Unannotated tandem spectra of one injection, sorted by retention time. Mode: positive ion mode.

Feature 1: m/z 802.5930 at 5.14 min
(184.0729 : 0.244)
(599.5034 : 0.093)
(784.5858 : 0.583)
(802.5825 : 1.000)

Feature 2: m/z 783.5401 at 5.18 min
(184.0726 : 0.322)
(185.0762 : 0.038)
(395.0728 : 0.036)
(589.0504 : 0.042)
(616.1744 : 0.034)
(642.5192 : 0.044)
(675.5433 : 0.033)
(765.5469 : 0.072)
(778.5359 : 1.000)

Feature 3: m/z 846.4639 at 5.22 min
(184.0721 : 0.030)
(367.1938 : 0.036)
(614.1842 : 0.244)
(623.5046 : 1.000)
(652.1444 : 0.029)
(663.4958 : 0.043)
(667.5228 : 0.030)
(759.4262 : 0.129)
(787.4891 : 0.053)
(808.2142 : 0.175)
(808.5148 : 0.657)
(808.5836 : 0.157)
(846.4678 : 0.153)

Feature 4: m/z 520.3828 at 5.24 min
(147.1159 : 0.067)
(152.0369 : 0.167)
(161.1311 : 0.066)
(175.1463 : 0.053)
(184.0739 : 0.038)
(203.1816 : 0.041)
(221.1353 : 0.029)
(243.2075 : 0.038)
(273.2579 : 0.032)
(287.2743 : 0.030)
(369.3513 : 1.000)
(462.2911 : 0.034)
(503.3079 : 0.084)
(520.3792 : 0.183)

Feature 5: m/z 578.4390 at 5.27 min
(59.0633 : 0.234)
(578.4368 : 1.000)

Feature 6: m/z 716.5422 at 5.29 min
(184.0729 : 0.384)
(701.5591 : 1.000)

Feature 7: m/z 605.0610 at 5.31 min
(195.0372 : 0.083)
(217.0154 : 0.793)
(308.9245 : 0.035)
(411.0489 : 1.000)
(429.0468 : 0.452)
(534.4987 : 0.229)
(534.5276 : 0.046)
(547.1721 : 0.186)
(587.0555 : 0.515)
(605.0672 : 0.931)

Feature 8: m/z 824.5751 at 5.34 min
(184.0729 : 0.161)
(313.2752 : 0.022)
(599.5032 : 0.284)
(630.1774 : 0.017)
(643.5251 : 0.018)
(766.5360 : 0.018)
(778.5360 : 0.151)
(784.5479 : 0.690)
(806.5688 : 0.047)
(824.5791 : 1.000)

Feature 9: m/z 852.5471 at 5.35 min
(184.0730 : 0.081)
(339.2913 : 0.021)
(575.5057 : 0.119)
(616.1785 : 0.118)
(649.5193 : 1.000)
(776.5848 : 0.032)
(784.5280 : 0.023)
(824.5817 : 0.269)
(834.1968 : 0.053)
(834.5288 : 0.755)
(852.5570 : 0.549)

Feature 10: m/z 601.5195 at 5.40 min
(240.2323 : 0.024)
(254.2498 : 0.026)
(265.2576 : 0.023)
(268.2593 : 0.023)
(314.2837 : 0.030)
(331.3390 : 0.078)
(349.3472 : 0.179)
(366.3734 : 1.000)
(601.5216 : 0.621)

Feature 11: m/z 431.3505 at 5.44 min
(149.0953 : 0.069)
(163.1115 : 0.090)
(165.0907 : 0.530)
(166.0940 : 0.231)
(167.0696 : 0.122)
(167.0962 : 0.095)
(177.0906 : 0.100)
(191.1067 : 0.094)
(195.0349 : 0.529)
(205.1221 : 0.094)
(219.1375 : 0.056)
(237.0827 : 0.843)
(403.3511 : 0.058)
(429.3728 : 1.000)

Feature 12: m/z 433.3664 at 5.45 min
(165.0920 : 0.036)
(166.0942 : 0.044)
(167.0710 : 0.025)
(195.0357 : 0.146)
(237.0825 : 0.152)
(238.9967 : 0.027)
(289.2870 : 0.022)
(307.2992 : 0.044)
(403.3503 : 0.022)
(413.3679 : 0.021)
(429.3741 : 0.054)
(431.3781 : 1.000)
(433.3648 : 0.201)

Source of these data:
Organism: Rattus norvegicus
Preparation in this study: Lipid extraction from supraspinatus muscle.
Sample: setting: right shoulder; material: supraspinatus muscle; health: rotator cuff tear; time: 30 days after surgery
Project: Metabolomics Workbench ST000666 - GNPS - Rat Rotator Cuff Lipidomics
MassIVE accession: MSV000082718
